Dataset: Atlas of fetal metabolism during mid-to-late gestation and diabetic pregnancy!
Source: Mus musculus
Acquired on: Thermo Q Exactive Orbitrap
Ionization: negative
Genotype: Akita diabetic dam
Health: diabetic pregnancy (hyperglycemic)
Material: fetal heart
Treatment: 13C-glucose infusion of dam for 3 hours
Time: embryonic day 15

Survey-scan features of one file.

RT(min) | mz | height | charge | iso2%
17.12 | 160.9087 | 1.7e4 | - | -
17.12 | 409.9296 | 1.6e4 | - | -
17.12 | 378.8004 | 1.5e4 | - | -
17.12 | 365.9657 | 1.3e4 | - | -
17.12 | 150.9458 | 1.1e4 | - | -
17.12 | 226.9531 | 9.3e3 | - | -
17.12 | 446.7943 | 9.1e3 | - | -
17.18 | 172.9159 | 1.3e5 | - | -
17.18 | 210.9252 | 5.5e4 | - | -
17.18 | 360.8259 | 5.4e4 | - | -
17.18 | 320.8335 | 4.0e4 | - | -
17.18 | 266.0100 | 4.0e4 | - | -
17.18 | 156.9383 | 3.0e4 | - | -
17.18 | 348.8739 | 2.3e4 | - | -
17.18 | 466.7883 | 1.8e4 | - | -
17.18 | 296.8555 | 1.8e4 | - | -
17.18 | 343.9579 | 1.6e4 | - | -
17.18 | 212.9570 | 1.6e4 | - | -
17.18 | 287.9919 | 1.5e4 | - | -
17.18 | 470.8104 | 1.2e4 | - | -
17.18 | 362.8272 | 1.2e4 | - | -
17.18 | 192.9146 | 1.1e4 | - | -
17.18 | 332.8651 | 1.1e4 | - | -
17.18 | 398.8355 | 9.9e3 | - | -
17.23 | 238.8880 | 1.2e5 | - | -
17.23 | 282.9023 | 4.3e4 | - | -
17.23 | 426.7954 | 2.9e4 | - | -
17.23 | 250.9180 | 2.8e4 | - | -
17.23 | 222.0199 | 1.8e4 | - | -
17.23 | 480.7830 | 1.5e4 | - | -
17.23 | 442.8288 | 1.4e4 | - | -
17.23 | 316.8780 | 1.3e4 | - | -
17.23 | 349.9921 | 1.3e4 | - | -
17.23 | 312.8746 | 1.2e4 | - | -
17.23 | 388.8661 | 1.2e4 | - | -
17.30 | 288.8943 | 4.7e4 | - | -
17.30 | 270.8924 | 4.5e4 | - | -
17.30 | 304.8597 | 4.2e4 | - | -
17.30 | 322.8703 | 3.0e4 | - | -
17.30 | 327.9843 | 3.0e4 | - | -
